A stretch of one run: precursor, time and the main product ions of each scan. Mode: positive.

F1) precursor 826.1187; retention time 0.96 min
strong (>30%): 622.0284
medium (5-30%): 188.0697 203.0514 205.0959 623.0312
weak (<5%): 189.0737 206.0987 624.0324 644.0093

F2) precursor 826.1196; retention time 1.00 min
strong (>30%): 622.0288
medium (5-30%): 188.0705 203.0519 205.0975 623.0316 644.0142
weak (<5%): 189.0731 206.1038 624.0396

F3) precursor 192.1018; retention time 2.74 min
strong (>30%): 134.0600 149.0832 150.0908 192.1000
medium (5-30%): 107.0720 108.0797 110.0710 135.0434 135.0654 138.0659 174.0899

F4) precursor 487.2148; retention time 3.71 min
strong (>30%): 487.2148
medium (5-30%): 335.0935 403.1584 404.1577 485.2035
weak (<5%): 129.1021 333.0833 336.0975 355.1731

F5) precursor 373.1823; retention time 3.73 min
strong (>30%): 373.1858
medium (5-30%): 187.0857 247.9368 276.4767 288.4775 297.4886 307.4874

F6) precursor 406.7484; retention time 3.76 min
strong (>30%): 129.1016 183.1484 201.1220
medium (5-30%): 70.0674 86.0980 120.0808 127.0374 133.0612 138.0899 141.1038 149.0743 156.1031 183.1146 184.1508 202.1257 211.1436 212.1528 229.1182 246.1471 254.1473 326.1696 343.2014

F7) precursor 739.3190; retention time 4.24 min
strong (>30%): 196.0963
medium (5-30%): 166.0864 197.1018 214.1058 492.1789 508.2100 509.2019
weak (<5%): 168.0689 204.0581 323.1046 325.1149 644.0084

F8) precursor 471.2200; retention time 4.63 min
strong (>30%): 335.0951 471.2200
medium (5-30%): 333.0738
weak (<5%): 129.1017 146.0663 337.9858 339.1772

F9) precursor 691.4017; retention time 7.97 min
strong (>30%): 691.4034
medium (5-30%): 413.1840 519.2938
weak (<5%): 335.2577 414.1806

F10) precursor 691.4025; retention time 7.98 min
strong (>30%): 691.4037
medium (5-30%): 413.1726 519.2891
weak (<5%): 437.1465

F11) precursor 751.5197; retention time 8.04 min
strong (>30%): 751.5178
weak (<5%): 165.0884

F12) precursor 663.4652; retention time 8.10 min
strong (>30%): 663.4686
medium (5-30%): 622.0281

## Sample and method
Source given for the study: food metagenome
Instrument: maXis
Study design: A large collection of diverse food and beverage samples analysed by untargeted LC-MS/MS under the Global FoodOmics protocol. The data are used to build a food chemical inventory and molecular family trees (Qemistree). There is no experimental intervention.
This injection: material: persian cucumber; method: dilution 1x
Project: GFOP - subsets - Qemistree
Keywords: food, global foodomics
